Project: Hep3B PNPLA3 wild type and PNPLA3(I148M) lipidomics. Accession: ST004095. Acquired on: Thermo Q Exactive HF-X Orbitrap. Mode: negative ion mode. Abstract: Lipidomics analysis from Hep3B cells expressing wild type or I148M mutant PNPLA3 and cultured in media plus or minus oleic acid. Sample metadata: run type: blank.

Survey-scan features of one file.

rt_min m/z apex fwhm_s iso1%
10.23 273.0343 1.5e4 27 -
10.23 246.0928 1.2e4 21 -
10.23 229.9373 8.5e3 7 -
10.24 691.5558 1.6e4 11 -
10.24 217.1123 1.4e4 20 -
10.24 336.9420 1.2e4 16 -
10.24 420.9064 9.8e3 12 -
10.24 506.9829 9.0e3 10 -
10.26 857.5724 1.7e4 17 -
10.26 482.4664 1.3e4 18 -
10.26 702.8140 9.8e3 12 -
10.27 398.3724 2.2e4 17 -
10.29 481.3327 1.5e4 25 -
10.29 404.9295 1.4e4 7 -
10.29 297.1620 1.3e4 11 -
10.29 323.1228 1.2e4 34 -
10.29 306.9192 1.1e4 9 -
10.29 504.8663 9.8e3 5 -
10.29 829.5878 6.9e3 7 -
10.32 1355.0805 9.4e3 8 -
10.32 229.0077 9.3e3 29 -
10.32 327.2179 8.5e3 7 -
10.33 598.8558 1.6e4 17 -
10.33 862.5954 1.3e4 12 -
10.35 230.9040 1.5e4 43 -
10.36 536.8847 2.0e4 10 -
10.36 754.8264 1.8e4 4 -
10.36 466.8999 1.4e4 27 -
10.39 692.8560 2.3e4 7 -
10.39 335.8911 1.6e4 8 -
10.41 812.5862 2.0e4 73 -
10.41 362.8759 1.9e4 14 -
10.41 387.1031 1.9e4 14 -
10.42 229.1080 2.1e4 11 -
10.42 274.0881 2.1e4 9 -
10.42 239.0923 1.9e4 12 -
10.44 483.4420 2.7e4 17 -
10.44 250.9647 2.7e4 16 -
10.45 440.4191 2.6e4 18 -
10.45 509.4941 1.8e4 13 -
10.47 811.5228 2.8e4 10 -
10.47 766.5382 2.8e4 4 -
10.47 332.9221 2.1e4 15 -
10.47 761.6030 2.0e4 14 -
10.48 730.5812 3.0e4 10 -
10.48 202.9393 2.6e4 8 -
10.48 738.5832 2.2e4 22 -
10.51 511.4734 3.0e4 11 -
10.51 495.4785 2.7e4 23 -
10.51 227.9816 2.4e4 16 -
10.51 426.4039 2.1e4 13 -
10.53 228.9939 3.4e4 59 -
10.53 530.8670 2.0e4 5 -
10.54 468.8970 2.0e4 6 -
10.56 242.1760 3.3e4 28 -
10.56 383.3534 3.0e4 27 -
10.56 280.8983 2.9e4 20 -
10.56 650.8679 2.6e4 15 -
10.56 430.9293 2.5e4 40 -
10.57 302.8319 2.9e4 12 -
10.57 280.0550 2.2e4 8 -
10.57 230.9859 2.0e4 11 -
10.59 728.6438 2.9e4 19 -
10.59 229.1444 2.4e4 7 -
10.60 454.4350 2.6e4 19 -
10.62 829.5410 3.7e4 28 73
10.62 844.6433 2.5e4 13 -
10.64 723.5917 1.9e4 11 -
10.65 845.5370 3.2e4 26 -
10.65 618.8511 3.0e4 11 -
10.65 730.5809 2.8e4 12 -
10.65 302.8286 2.7e4 27 -
10.65 250.9647 2.4e4 17 -
10.65 409.3109 2.0e4 7 -
10.67 242.4977 3.2e4 45 -
10.68 846.5397 3.1e4 23 -
10.68 482.8768 2.1e4 38 -
10.70 230.9039 2.3e4 32 -
10.70 245.9835 2.3e4 17 -
10.71 239.0924 2.2e4 67 -
10.71 271.2281 2.0e4 31 -
10.73 203.9407 2.0e4 11 -
10.74 656.8858 2.4e4 25 -
10.74 207.9309 2.3e4 16 -
10.76 221.1546 1.7e4 20 -
10.78 229.1444 2.0e4 85 -
10.78 285.2071 2.0e4 5 -
10.78 472.9173 1.6e4 12 -
10.78 229.1080 1.6e4 9 -
10.79 328.1280 1.8e4 49 -
10.81 566.9050 2.2e4 14 -
10.81 387.1030 1.9e4 8 -
10.81 604.8720 1.7e4 9 -
10.82 326.1879 2.6e4 31 -
10.82 498.9177 2.1e4 18 -
10.84 340.2036 2.2e4 17 -
10.85 1405.0839 2.3e4 8 -
10.85 760.5863 1.9e4 40 -
10.87 798.6507 2.0e4 8 -
10.87 718.8563 1.5e4 7 -
